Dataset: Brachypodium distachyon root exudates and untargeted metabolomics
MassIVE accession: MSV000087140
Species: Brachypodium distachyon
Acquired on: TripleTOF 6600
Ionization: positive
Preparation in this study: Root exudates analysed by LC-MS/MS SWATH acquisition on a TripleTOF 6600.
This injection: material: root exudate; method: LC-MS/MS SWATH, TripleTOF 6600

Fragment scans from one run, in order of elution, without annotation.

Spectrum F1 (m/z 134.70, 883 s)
(50.9721, 329)
(55.9343, 79)
(56.9646, 48)
(57.9345, 78)
(58.9878, 999)
(61.0099, 78)
(62.0180, 91)
(62.9899, 881)
(63.9947, 42)
(64.9862, 57)
(70.9572, 41)
(72.9366, 216)
(73.9734, 118)
(74.9777, 371)
(75.9797, 118)
(78.0123, 115)
(81.9897, 220)
(82.9908, 573)
(83.9911, 47)
(84.9589, 146)
(85.9604, 96)
(86.9562, 95)
(86.9742, 64)
(87.9659, 46)
(88.9720, 37)
(90.0041, 62)
(91.0027, 50)
(101.9960, 89)
(102.9697, 81)
(102.9993, 57)
(103.9714, 41)
(103.9934, 89)
(104.9655, 89)
(116.9075, 44)

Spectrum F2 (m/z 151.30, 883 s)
(55.9341, 142)
(56.0490, 51)
(57.9345, 281)
(59.9291, 186)
(61.0096, 91)
(61.9262, 58)
(62.0168, 48)
(62.9894, 168)
(63.9980, 34)
(70.9407, 49)
(71.9278, 64)
(72.9368, 999)
(74.9344, 104)
(78.0135, 43)
(84.0436, 40)
(84.9582, 41)
(87.9047, 137)
(100.9159, 47)
(102.9287, 225)
(102.9675, 79)
(105.9125, 35)
(108.0276, 44)
(116.9065, 73)
(117.9144, 73)
(118.9084, 41)
(119.9146, 65)
(120.9223, 81)
(122.9183, 60)
(124.9165, 47)
(130.9495, 75)
(132.9382, 58)
(135.0297, 129)
(135.9255, 40)
(135.9464, 41)
(137.9389, 62)
(139.9406, 67)

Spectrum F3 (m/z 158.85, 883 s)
(56.9641, 39)
(57.9343, 62)
(58.0645, 59)
(61.0094, 132)
(62.0168, 44)
(62.9892, 50)
(63.9973, 607)
(79.0207, 999)
(81.0179, 49)
(100.0760, 35)
(119.9166, 89)
(120.9237, 42)

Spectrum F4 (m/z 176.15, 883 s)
(55.9340, 119)
(56.0491, 33)
(56.9419, 143)
(57.9343, 106)
(58.9876, 50)
(59.9288, 37)
(61.0091, 76)
(62.9911, 32)
(63.9990, 63)
(70.0651, 74)
(72.9354, 156)
(79.0198, 261)
(94.8993, 38)
(97.9915, 31)
(100.9132, 48)
(101.0020, 999)
(101.9202, 135)
(101.9984, 80)
(102.9267, 126)
(118.9234, 71)
(119.9148, 43)
(119.9294, 30)
(120.9212, 44)
(121.9100, 54)
(130.0636, 31)
(130.9478, 36)
(132.9375, 84)
(132.9576, 49)
(134.9528, 544)
(135.9477, 72)
(144.0780, 74)
(150.0661, 59)
(172.1122, 34)

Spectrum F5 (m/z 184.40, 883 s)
(56.0481, 57)
(61.0094, 32)
(70.0643, 41)
(79.0205, 171)
(84.9575, 70)
(91.0528, 43)
(100.0765, 67)
(100.9898, 66)
(101.9986, 47)
(102.9124, 56)
(102.9683, 160)
(103.9410, 60)
(108.0281, 141)
(118.9988, 161)
(130.9505, 198)
(144.9657, 33)
(145.9730, 33)
(174.0050, 999)
(175.0037, 105)
(176.0006, 31)
(178.9995, 56)
(181.9541, 75)

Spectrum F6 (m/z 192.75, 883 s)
(56.0496, 122)
(56.9640, 33)
(57.0570, 38)
(61.0103, 34)
(70.0642, 209)
(72.0807, 30)
(72.9360, 40)
(79.0203, 58)
(86.0587, 51)
(87.0663, 50)
(100.0745, 999)
(100.9134, 35)
(101.0785, 31)
(108.0095, 62)
(114.0904, 301)
(118.9228, 54)
(119.9157, 53)
(152.0362, 136)
(174.0047, 55)
(175.0064, 82)
(176.0025, 80)
(189.9830, 188)

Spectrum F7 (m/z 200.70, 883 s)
(56.0491, 155)
(57.9337, 473)
(59.9296, 122)
(61.0098, 114)
(70.0636, 248)
(71.0684, 98)
(72.9361, 200)
(79.0205, 218)
(86.0942, 59)
(87.0652, 65)
(100.0734, 999)
(100.9898, 87)
(101.0777, 560)
(102.9120, 57)
(102.9283, 80)
(105.8996, 127)
(114.0885, 231)
(115.0927, 165)
(119.9152, 256)
(120.9228, 427)
(121.9118, 126)
(122.9197, 113)
(125.9831, 61)
(134.9190, 82)
(135.9464, 635)
(137.9414, 208)
(149.9399, 62)
(150.9427, 62)
(152.0357, 82)
(154.0618, 86)
(163.9506, 218)
(165.9464, 98)
(181.0730, 120)
(191.9407, 69)
(197.0629, 967)
(198.0580, 783)

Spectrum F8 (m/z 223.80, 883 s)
(61.0093, 68)
(62.0167, 63)
(79.0204, 108)
(86.0945, 139)
(87.9805, 40)
(100.0727, 65)
(100.9895, 56)
(103.0051, 999)
(104.0054, 136)
(105.0022, 166)
(118.9233, 31)
(120.0773, 36)
(126.9579, 47)
(127.9655, 156)
(128.9439, 69)
(130.9594, 97)
(134.9527, 41)
(142.9899, 295)
(146.9936, 608)
(147.9948, 81)
(148.9921, 74)
(174.0027, 43)
(174.9467, 61)
(196.0597, 164)
(205.9502, 42)

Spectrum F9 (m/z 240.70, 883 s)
(84.9586, 61)
(85.9713, 119)
(100.0735, 36)
(148.9609, 775)
(149.9621, 118)
(150.9587, 158)
(163.9840, 999)
(164.9837, 166)
(165.9813, 171)
(168.9136, 58)
(174.0045, 72)
(196.0602, 370)
(218.0300, 301)

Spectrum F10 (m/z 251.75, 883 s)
(70.0644, 44)
(90.9017, 55)
(100.0739, 184)
(101.9494, 44)
(104.9291, 54)
(114.0898, 77)
(119.9160, 304)
(120.9230, 162)
(121.9097, 172)
(122.9187, 64)
(125.0009, 80)
(130.9521, 68)
(134.9438, 471)
(136.9338, 116)
(152.0352, 72)
(152.8969, 66)
(153.8916, 597)
(154.8909, 43)
(155.8900, 404)
(157.8874, 147)
(167.9183, 43)
(168.9148, 866)
(169.9149, 62)
(170.9140, 999)
(172.9109, 594)
(174.0056, 329)
(174.9078, 125)
(176.0010, 63)
(189.9830, 60)
(196.0618, 995)
(197.0633, 67)
(206.1018, 42)
(218.0305, 888)
(219.0310, 153)
(220.0279, 202)
(234.0072, 467)

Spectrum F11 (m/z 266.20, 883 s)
(70.0648, 190)
(79.0209, 30)
(100.0744, 34)
(101.9488, 92)
(103.0532, 138)
(116.0693, 433)
(117.0201, 44)
(118.9237, 51)
(120.0795, 999)
(121.0823, 82)
(133.9459, 65)
(134.9382, 54)
(144.0784, 47)
(179.9613, 50)
(180.9808, 45)
(196.0605, 147)
(249.9777, 36)
(251.9798, 42)

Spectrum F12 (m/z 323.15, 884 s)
(70.0649, 395)
(86.0955, 74)
(100.0746, 121)
(101.9485, 147)
(114.0890, 88)
(116.0693, 172)
(120.0791, 354)
(127.0843, 218)
(132.0790, 146)
(148.9599, 148)
(152.9427, 475)
(154.9388, 187)
(163.9834, 677)
(164.9839, 103)
(165.9800, 118)
(170.9145, 275)
(172.9102, 210)
(175.0849, 110)
(179.9610, 501)
(188.0680, 97)
(191.1149, 127)
(196.0613, 999)
(197.0635, 75)
(215.1350, 252)
(218.0314, 525)
(219.0316, 130)
(220.0274, 101)
(221.0883, 128)
(234.0085, 463)
(241.9952, 220)
(249.9794, 297)
(251.9787, 363)
(253.9739, 131)
(259.1029, 91)
(263.1355, 111)
(296.0401, 161)
